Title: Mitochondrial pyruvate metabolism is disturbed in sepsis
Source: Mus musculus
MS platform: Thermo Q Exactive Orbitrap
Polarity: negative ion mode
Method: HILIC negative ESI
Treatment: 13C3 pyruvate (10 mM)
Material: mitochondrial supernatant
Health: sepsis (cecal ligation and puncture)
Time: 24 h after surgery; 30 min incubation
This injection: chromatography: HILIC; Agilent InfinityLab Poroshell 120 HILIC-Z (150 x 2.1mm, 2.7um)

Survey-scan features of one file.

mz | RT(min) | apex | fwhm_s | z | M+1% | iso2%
267.207 | 25.95 | 8.0e5 | 41 | - | - | -
368.206 | 25.95 | 5.0e5 | 65 | - | - | -
242.055 | 25.96 | 5.9e5 | 14 | - | - | -
339.190 | 25.97 | 3.1e5 | 13 | - | - | -
319.214 | 25.98 | 3.0e5 | 13 | - | - | -
329.243 | 25.99 | 2.0e6 | 17 | - | - | -
292.191 | 25.99 | 1.8e6 | 13 | - | - | -
316.211 | 25.99 | 1.3e6 | 22 | - | - | -
350.195 | 25.99 | 4.5e5 | 113 | - | - | -
284.241 | 25.99 | 4.2e5 | 24 | - | - | -
282.225 | 25.99 | 3.9e5 | 32 | - | - | -
343.222 | 25.99 | 3.8e5 | 15 | - | - | -
239.065 | 25.99 | 3.6e5 | 5 | - | - | -
398.309 | 25.99 | 3.4e5 | 13 | - | - | -
240.196 | 25.99 | 3.2e5 | 21 | - | - | -
160.893 | 26.00 | 4.3e5 | 94 | - | - | -
325.284 | 26.00 | 4.1e5 | 39 | - | - | -
271.173 | 26.00 | 3.6e5 | 18 | - | - | -
285.189 | 26.00 | 3.5e5 | 20 | - | - | -
415.353 | 26.00 | 3.3e5 | 24 | - | - | -
253.082 | 26.01 | 3.2e5 | 7 | - | - | -
327.263 | 26.02 | 4.5e5 | 20 | - | - | -
334.248 | 26.03 | 3.5e6 | 16 | 1 | 19 | -
176.909 | 26.03 | 8.8e5 | 94 | - | - | -
314.232 | 26.03 | 8.0e5 | 49 | - | - | -
322.200 | 26.03 | 7.6e5 | 23 | - | - | -
484.375 | 26.03 | 4.6e5 | 17 | - | - | -
401.337 | 26.06 | 3.5e5 | 36 | - | - | -
174.908 | 26.08 | 6.7e5 | 87 | - | - | -
178.911 | 26.08 | 3.6e5 | 98 | - | - | -
175.909 | 26.08 | 3.6e5 | 89 | - | - | -
293.194 | 26.08 | 3.4e5 | 12 | - | - | -
187.134 | 26.09 | 8.0e5 | 16 | - | - | -
237.136 | 26.09 | 5.1e5 | 30 | - | - | -
260.165 | 26.09 | 3.5e5 | 20 | - | - | -
381.310 | 26.11 | 3.2e5 | 22 | - | - | -
354.226 | 26.12 | 7.7e6 | 20 | 1 | 21 | -
296.204 | 26.12 | 3.6e5 | 29 | - | - | -
255.179 | 26.13 | 4.2e5 | 36 | - | - | -
271.202 | 26.13 | 3.2e5 | 21 | - | - | -
485.195 | 26.14 | 3.1e5 | 8 | - | - | -
385.305 | 26.16 | 3.7e6 | 33 | 1 | 23 | -
346.258 | 26.16 | 3.5e5 | 18 | - | - | -
185.118 | 26.16 | 3.3e5 | 12 | - | - | -
423.321 | 26.17 | 3.3e5 | 48 | - | - | -
257.194 | 26.18 | 4.1e5 | 27 | - | - | -
313.164 | 26.19 | 3.4e5 | 10 | - | - | -
327.191 | 26.19 | 3.4e5 | 22 | - | - | -
224.075 | 26.19 | 3.2e5 | 15 | - | - | -
421.269 | 26.19 | 3.0e5 | 17 | - | - | -
393.347 | 26.20 | 3.5e5 | 28 | - | - | -
368.315 | 26.21 | 6.2e5 | 17 | - | - | -
327.199 | 26.21 | 4.3e5 | 80 | - | - | -
354.263 | 26.21 | 3.1e5 | 13 | - | - | -
365.243 | 26.23 | 2.0e6 | 28 | 1 | 22 | -
395.254 | 26.23 | 1.2e6 | 13 | - | - | -
326.195 | 26.24 | 2.1e6 | 92 | - | - | -
194.155 | 26.24 | 7.8e5 | 24 | - | - | -
143.127 | 26.24 | 4.3e5 | 18 | - | - | -
359.209 | 26.24 | 4.3e5 | 16 | - | - | -
220.146 | 26.24 | 3.6e5 | 10 | - | - | -
397.233 | 26.24 | 3.5e5 | 60 | - | - | -
335.232 | 26.25 | 5.7e5 | 50 | - | - | -
384.201 | 26.25 | 4.9e5 | 17 | - | - | -
366.238 | 26.25 | 3.2e5 | 14 | - | - | -
383.253 | 26.26 | 5.2e6 | 19 | 1 | 22 | -
416.020 | 26.26 | 1.7e6 | 14 | - | - | -
239.067 | 26.26 | 1.6e6 | 12 | - | - | -
236.105 | 26.26 | 9.3e5 | 11 | - | - | -
320.198 | 26.26 | 8.3e5 | 51 | - | - | -
224.129 | 26.27 | 3.4e6 | 25 | 1 | 14 | -
285.225 | 26.27 | 1.5e6 | 22 | - | - | -
279.207 | 26.27 | 1.5e6 | 27 | - | - | -
264.159 | 26.27 | 7.1e5 | 49 | - | - | -
296.131 | 26.27 | 5.0e5 | 22 | - | - | -
167.071 | 26.27 | 4.1e5 | 29 | - | - | -
303.227 | 26.27 | 3.9e5 | 13 | - | - | -
334.177 | 26.27 | 3.0e5 | 28 | - | - | -
221.154 | 26.28 | 8.3e5 | 12 | - | - | -
411.249 | 26.29 | 3.0e5 | 30 | - | - | -
255.171 | 26.30 | 4.1e5 | 47 | - | - | -
225.160 | 26.30 | 3.5e5 | 17 | - | - | -
368.279 | 26.30 | 3.3e5 | 22 | - | - | -
266.211 | 26.31 | 4.5e6 | 18 | - | - | -
323.232 | 26.31 | 3.3e6 | 21 | 1 | 20 | -
140.108 | 26.31 | 2.2e6 | 20 | - | - | -
326.232 | 26.32 | 8.0e6 | 20 | 1 | 21 | -
250.144 | 26.32 | 1.1e6 | 49 | - | - | -
223.145 | 26.33 | 7.7e5 | 24 | - | - | -
309.169 | 26.33 | 4.4e5 | 16 | - | - | -
181.171 | 26.33 | 3.3e5 | 10 | - | - | -
86.061 | 26.33 | 3.0e5 | 3 | - | - | -
250.180 | 26.34 | 1.1e6 | 48 | - | - | -
427.353 | 26.34 | 5.3e5 | 31 | - | - | -
227.176 | 26.35 | 1.5e6 | 16 | - | - | -
381.238 | 26.35 | 6.9e5 | 120 | - | - | -
315.191 | 26.35 | 6.9e5 | 22 | - | - | -
351.227 | 26.36 | 5.3e5 | 41 | - | - | -
251.176 | 26.36 | 4.6e5 | 25 | - | - | -
221.165 | 26.36 | 3.0e5 | 9 | - | - | -
365.279 | 26.37 | 4.1e5 | 47 | - | - | -
324.180 | 26.37 | 4.0e5 | 7 | - | - | -
210.186 | 26.37 | 3.1e5 | 9 | - | - | -
239.165 | 26.38 | 5.8e5 | 25 | - | - | -
298.220 | 26.38 | 3.5e5 | 24 | - | - | -
236.128 | 26.39 | 4.1e6 | 22 | - | - | -
363.227 | 26.39 | 1.1e6 | 24 | 1 | 23 | -
182.155 | 26.39 | 3.1e5 | 35 | - | - | -
183.186 | 26.40 | 1.7e6 | 14 | - | - | -
403.236 | 26.40 | 3.7e5 | 10 | - | - | -
380.206 | 26.40 | 3.2e5 | 66 | - | - | -
309.253 | 26.41 | 4.5e5 | 13 | - | - | -
387.248 | 26.42 | 3.5e5 | 20 | - | - | -
492.344 | 26.42 | 3.1e5 | 37 | - | - | -
405.274 | 26.42 | 3.1e5 | 20 | - | - | -
296.222 | 26.43 | 6.2e5 | 22 | - | - | -
357.209 | 26.43 | 3.2e5 | 22 | - | - | -
237.132 | 26.44 | 6.3e5 | 20 | - | - | -
171.122 | 26.44 | 3.0e5 | 6 | - | - | -
409.342 | 26.45 | 3.2e5 | 12 | - | - | -
334.200 | 26.46 | 4.6e5 | 136 | - | - | -
309.181 | 26.46 | 3.7e5 | 18 | - | - | -
239.128 | 26.47 | 3.5e6 | 14 | - | - | -
306.170 | 26.47 | 2.0e6 | 18 | 1 | 18 | -
435.285 | 26.47 | 3.7e5 | 21 | - | - | -
284.241 | 26.47 | 3.0e5 | 14 | - | - | -
343.258 | 26.48 | 6.0e6 | 26 | 1 | 21 | -
236.165 | 26.48 | 1.0e6 | 35 | - | - | -
254.212 | 26.48 | 6.2e5 | 18 | - | - | -
399.249 | 26.48 | 4.9e5 | 79 | - | - | -
347.209 | 26.48 | 4.8e5 | 19 | - | - | -
538.386 | 26.48 | 4.3e5 | 13 | - | - | -
300.236 | 26.48 | 3.7e5 | 13 | - | - | -
293.222 | 26.48 | 3.4e5 | 19 | - | - | -
325.248 | 26.49 | 5.5e5 | 40 | - | - | -
377.243 | 26.49 | 4.1e5 | 19 | - | - | -
594.412 | 26.49 | 4.0e5 | 9 | - | - | -
371.253 | 26.50 | 7.4e6 | 16 | - | - | -
340.211 | 26.50 | 5.9e6 | 68 | - | - | -
427.280 | 26.50 | 4.3e6 | 18 | 1 | 25 | -
311.232 | 26.50 | 1.6e6 | 28 | 1 | 19 | -
128.950 | 26.50 | 1.1e6 | 180 | - | - | -
195.139 | 26.50 | 8.7e5 | 14 | - | - | -
240.196 | 26.50 | 5.8e5 | 19 | - | - | -
407.254 | 26.50 | 5.6e5 | 15 | - | - | -
395.326 | 26.50 | 4.5e5 | 13 | - | - | -
432.322 | 26.50 | 3.8e5 | 48 | - | - | -
384.310 | 26.50 | 3.5e5 | 6 | - | - | -
419.104 | 26.50 | 3.3e5 | 25 | - | - | -
413.337 | 26.51 | 1.2e6 | 36 | 1 | 24 | -
368.152 | 26.51 | 1.1e6 | 37 | - | - | -
132.942 | 26.51 | 6.6e5 | 155 | - | - | -
388.316 | 26.51 | 6.2e5 | 10 | - | - | -
240.132 | 26.51 | 5.1e5 | 13 | - | - | -
319.214 | 26.51 | 5.0e5 | 26 | - | - | -
455.275 | 26.51 | 4.4e5 | 18 | - | - | -
367.222 | 26.51 | 3.9e5 | 85 | - | - | -
131.071 | 26.51 | 3.8e5 | 22 | - | - | -
449.265 | 26.51 | 3.5e5 | 26 | - | - | -
258.206 | 26.51 | 3.4e5 | 5 | - | - | -
216.160 | 26.52 | 1.8e6 | 13 | - | - | -
234.149 | 26.52 | 7.9e5 | 32 | - | - | -
99.006 | 26.52 | 7.7e5 | 38 | - | - | -
344.233 | 26.52 | 6.3e5 | 14 | - | - | -
353.315 | 26.52 | 4.1e5 | 33 | - | - | -
595.505 | 26.52 | 3.8e5 | 6 | - | - | -
341.206 | 26.52 | 3.2e5 | 43 | - | - | -
393.238 | 26.52 | 3.1e5 | 7 | - | - | -
329.206 | 26.53 | 9.7e5 | 18 | - | - | -
238.181 | 26.53 | 8.6e5 | 31 | - | - | -
453.369 | 26.53 | 7.0e5 | 14 | - | - | -
251.152 | 26.53 | 5.2e5 | 21 | - | - | -
469.364 | 26.53 | 4.0e5 | 52 | - | - | -
414.369 | 26.53 | 4.0e5 | 33 | - | - | -
86.061 | 26.53 | 3.2e5 | 21 | - | - | -
226.108 | 26.53 | 3.0e5 | 11 | - | - | -
269.186 | 26.54 | 6.1e6 | 16 | - | - | -
113.022 | 26.54 | 2.7e6 | 41 | - | - | -
372.257 | 26.54 | 1.5e6 | 17 | - | - | -
117.919 | 26.54 | 1.3e6 | 178 | - | - | -
370.222 | 26.54 | 1.1e6 | 38 | - | - | -
298.162 | 26.54 | 4.5e5 | 9 | - | - | -
509.359 | 26.55 | 2.4e6 | 18 | 1 | 30 | -
320.179 | 26.55 | 1.2e6 | 19 | - | - | -
341.214 | 26.55 | 1.1e6 | 66 | - | - | -
253.167 | 26.55 | 8.0e5 | 16 | - | - | -
259.180 | 26.55 | 5.6e5 | 20 | - | - | -
391.258 | 26.55 | 4.9e5 | 14 | - | - | -
359.289 | 26.55 | 4.6e5 | 16 | - | - | -
133.924 | 26.55 | 4.2e5 | 96 | - | - | -
324.180 | 26.55 | 4.1e5 | 48 | - | - | -
279.178 | 26.55 | 3.5e5 | 17 | - | - | -
204.970 | 26.55 | 3.4e5 | 7 | - | - | -
241.155 | 26.55 | 3.0e5 | 13 | - | - | -
131.944 | 26.56 | 2.3e6 | 871 | - | - | -
379.331 | 26.56 | 7.9e5 | 10 | - | - | -
329.214 | 26.56 | 7.8e5 | 24 | - | - | -
321.253 | 26.56 | 6.5e5 | 17 | - | - | -
238.217 | 26.56 | 5.8e5 | 11 | - | - | -
496.338 | 26.56 | 5.7e5 | 14 | - | - | -
